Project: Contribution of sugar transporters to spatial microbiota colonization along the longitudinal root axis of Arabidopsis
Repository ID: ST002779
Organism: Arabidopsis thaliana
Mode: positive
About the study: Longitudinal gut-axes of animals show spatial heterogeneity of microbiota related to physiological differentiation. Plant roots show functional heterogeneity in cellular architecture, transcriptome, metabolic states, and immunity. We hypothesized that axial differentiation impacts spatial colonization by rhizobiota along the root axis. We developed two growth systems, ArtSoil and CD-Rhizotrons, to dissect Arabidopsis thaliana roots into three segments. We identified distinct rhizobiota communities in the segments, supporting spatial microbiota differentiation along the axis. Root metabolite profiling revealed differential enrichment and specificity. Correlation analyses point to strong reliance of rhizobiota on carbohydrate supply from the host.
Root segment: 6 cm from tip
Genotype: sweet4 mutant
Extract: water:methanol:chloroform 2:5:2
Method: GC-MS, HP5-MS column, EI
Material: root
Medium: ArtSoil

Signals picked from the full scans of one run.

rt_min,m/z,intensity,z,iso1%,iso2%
7.13,163.0,2.6e4,-,-,-
7.15,355.1,3.4e4,1,34,23
7.15,267.0,2.9e4,1,27,18
7.16,155.0,4.1e4,1,15,-
7.27,86.1,8.1e4,1,8,-
7.47,180.1,1.4e5,1,16,5
7.47,165.0,4.7e4,1,14,6
7.51,70.1,3.7e4,-,-,-
7.52,281.0,2.3e5,1,28,18
7.52,369.1,8.4e4,1,37,25
7.52,86.1,5.4e4,1,10,-
7.52,265.0,2.4e4,1,30,26
7.52,207.0,2.4e4,1,22,14
7.56,241.0,1.8e5,1,17,8
7.56,163.0,2.8e4,1,16,13
7.67,132.1,2.9e5,1,12,-
7.67,73.1,2.3e5,1,10,-
7.67,89.0,3.7e4,1,11,-
7.69,211.0,3.7e4,1,14,8
7.73,71.1,6.4e4,-,-,-
7.73,85.1,4.1e4,-,-,-
7.92,228.1,2.5e5,1,14,5
7.92,73.1,2.1e5,1,9,-
7.92,184.0,1.2e5,1,12,4
7.92,134.0,9.1e4,1,11,21
7.92,110.0,6.9e4,1,5,-
7.96,281.0,4.7e4,1,28,16
7.99,144.1,2.9e5,1,14,5
7.99,218.1,6.1e4,1,26,10
8.16,281.0,1.6e5,1,28,18
8.16,369.1,5.2e4,1,38,23
8.18,148.1,5.3e4,-,-,-
8.18,189.1,1.3e5,1,17,9
8.18,171.1,1.2e5,1,18,16
8.18,99.0,2.6e4,-,-,-
8.18,149.0,2.6e4,1,12,-
8.27,180.1,6.3e4,1,16,5
8.27,106.1,3.2e4,-,-,-
8.28,73.1,1.2e5,1,11,-
8.28,131.1,6.9e4,1,13,10
8.28,117.1,5.4e4,1,14,10
8.32,105.0,4.5e4,-,-,-
8.32,179.0,8.2e4,-,-,-
8.32,135.0,4.1e4,1,16,6
8.42,175.1,2.4e5,1,14,1
8.42,190.2,4.4e4,1,19,2
8.45,132.1,2.6e4,-,-,-
8.46,201.1,3.7e4,1,17,6
8.50,131.1,2.8e4,-,-,-
8.52,84.1,7.6e4,1,8,-
8.57,174.1,7.3e5,1,18,8
8.57,73.1,1.7e5,1,9,-
8.57,100.1,8.6e4,1,12,8
8.57,86.0,6.7e4,1,13,6
8.57,133.0,3.0e4,-,-,-
8.57,262.1,2.4e4,1,27,13
8.62,158.1,1.2e5,1,16,4
8.64,71.1,2.5e4,-,-,-
8.65,103.0,9.9e4,1,15,-
8.65,218.1,6.9e4,1,23,10
8.65,204.1,2.9e4,-,-,-
8.65,147.1,6.0e5,1,16,11
8.65,205.1,2.9e5,1,22,-
8.65,117.0,1.1e5,1,15,-
8.66,299.1,8.4e6,-,-,-
8.66,301.1,2.0e6,1,18,5
8.66,73.1,1.9e6,1,9,7
8.66,133.0,5.2e5,1,18,-
8.66,135.0,1.9e5,1,12,-
8.66,131.0,1.5e5,-,-,-
8.66,151.0,9.9e4,1,12,13
8.66,119.0,7.3e4,-,-,-
8.66,115.0,7.2e4,-,-,-
8.66,177.0,6.1e4,-,-,-
8.66,137.0,5.8e4,1,11,10
8.66,121.0,4.7e4,1,11,29
8.66,165.0,4.6e4,1,20,-
8.66,105.0,3.7e4,-,-,-
8.66,132.1,2.9e4,-,-,-
8.66,163.0,2.6e4,-,-,-
8.66,300.1,3.5e6,-,-,-
8.66,314.1,2.7e6,1,26,14
8.66,283.1,8.2e5,1,24,15
8.66,207.0,6.8e5,1,21,17
8.66,193.0,4.8e5,1,18,21
8.66,191.0,3.9e5,1,21,-
8.66,211.0,3.4e5,1,15,8
8.66,225.0,3.2e5,1,18,-
8.66,189.0,1.1e5,-,-,-
8.66,269.0,1.0e5,1,22,13
8.66,227.0,1.0e5,1,14,7
8.66,221.1,9.2e4,1,24,20
8.66,181.0,6.9e4,1,14,23
8.66,179.0,5.2e4,-,-,-
8.66,267.0,4.3e4,1,27,-
8.66,253.0,4.3e4,1,25,-
8.66,255.0,3.5e4,1,21,12
8.66,190.0,2.8e4,-,-,-
8.66,166.9,2.5e4,1,13,12
8.83,180.0,2.8e4,1,15,6
8.87,158.1,7.5e4,1,16,5
8.92,142.1,3.6e4,1,17,6
9.02,174.1,1.5e5,1,19,10
9.02,248.1,2.8e4,1,26,15
9.03,73.1,8.1e4,1,10,-
9.03,247.1,2.7e4,-,-,-
9.09,341.0,4.9e4,1,33,23
9.45,221.1,3.0e4,1,24,13
9.51,73.1,7.9e4,-,-,-
9.51,215.1,6.0e4,1,18,6
9.51,115.1,4.3e5,1,9,10
9.51,145.1,4.2e5,1,10,-
9.51,97.1,4.0e5,1,10,4
9.51,127.1,2.3e5,-,-,-
9.51,129.1,1.7e5,1,14,17
9.51,69.1,1.3e5,-,-,-
9.51,111.1,9.2e4,1,13,29
9.51,128.1,8.3e4,-,-,-
9.51,109.1,8.2e4,-,-,-
9.51,72.1,5.8e4,-,-,-
9.51,71.1,5.5e4,-,-,-
9.51,83.1,3.9e4,-,-,-
9.51,87.1,3.7e4,1,8,21
9.51,114.1,2.8e4,-,-,-
9.51,85.1,2.7e4,-,-,-
9.51,201.2,2.7e4,1,15,3
9.51,84.1,2.5e4,-,-,-
9.60,193.1,1.8e5,1,16,5
9.60,149.1,1.2e5,1,16,5
9.60,119.0,1.1e5,1,10,2
9.60,91.1,4.6e4,1,9,-
9.60,208.1,2.5e4,1,20,7
9.60,133.0,2.5e4,-,-,-
9.60,116.0,2.5e4,-,-,-
9.60,204.1,6.3e5,1,19,8
9.60,218.1,3.6e5,1,20,9
9.60,73.1,2.5e5,1,10,-
9.60,100.0,7.3e4,-,-,-
9.60,188.1,6.0e4,-,-,-
9.60,278.1,4.3e4,1,26,15
9.60,306.1,2.6e4,1,29,17
9.64,156.1,4.9e4,1,16,6
9.72,141.1,3.6e4,1,13,6
9.82,117.1,2.6e4,1,15,8
9.83,201.2,2.7e4,1,19,10
9.90,218.1,3.1e5,-,-,-
9.90,219.1,2.9e5,1,25,11
9.90,73.1,2.8e5,1,10,-
9.90,117.1,1.8e5,1,12,5
9.90,291.1,1.2e5,-,-,-
9.90,101.1,7.8e4,1,15,12
9.90,292.2,7.4e4,-,-,-
9.90,129.0,3.8e4,-,-,-
9.90,100.1,3.8e4,-,-,-
9.90,293.2,2.8e4,-,-,-
9.90,131.0,2.8e4,-,-,-
9.90,203.1,2.5e4,-,-,-
9.90,128.1,4.2e4,-,-,-
9.90,202.1,2.5e4,-,-,-
9.91,71.1,2.8e4,-,-,-
9.99,221.1,1.0e5,1,22,12
9.99,73.1,8.1e4,-,-,-
9.99,281.1,3.4e4,1,28,26
10.03,201.1,3.4e4,1,17,6
10.12,234.1,2.4e4,1,22,9
10.22,73.1,6.1e4,1,12,-
10.22,160.1,4.6e4,1,13,-
10.29,174.1,2.8e4,1,19,10
10.29,248.1,2.6e4,1,24,13
10.39,218.1,4.0e4,1,24,9
10.72,71.1,4.8e4,-,-,-
10.72,72.1,4.1e4,-,-,-
10.77,155.1,5.7e4,1,16,5
10.89,281.0,7.9e4,1,29,19
10.90,327.0,2.9e4,1,30,22
10.90,415.1,2.5e4,1,40,30
10.92,147.1,2.9e5,1,16,9
10.92,73.1,2.5e5,1,9,-
10.92,233.1,1.0e5,1,21,10
10.92,245.1,5.2e4,1,22,11
10.92,189.1,4.2e4,-,-,-
10.92,190.1,3.6e4,-,-,-
10.92,133.0,3.3e4,-,-,-
10.92,191.1,3.0e4,1,21,9
10.92,175.0,2.4e4,1,19,20
11.02,73.1,7.1e4,-,-,-
11.03,117.0,3.9e4,1,15,8
11.03,116.1,2.5e4,-,-,-
11.11,83.1,9.9e4,1,8,3
11.11,75.0,7.2e4,1,9,-
11.11,143.0,5.3e4,1,14,24
11.11,69.1,4.3e4,-,-,-
11.11,159.1,1.7e5,1,16,5
11.11,73.1,1.2e5,1,10,-
11.11,155.1,9.1e4,1,13,6
11.11,97.1,8.8e4,1,9,7
11.11,216.1,6.0e4,1,26,6
11.11,245.1,5.3e4,1,23,8
11.11,215.1,5.0e4,-,-,-
11.11,117.0,3.9e4,1,12,9
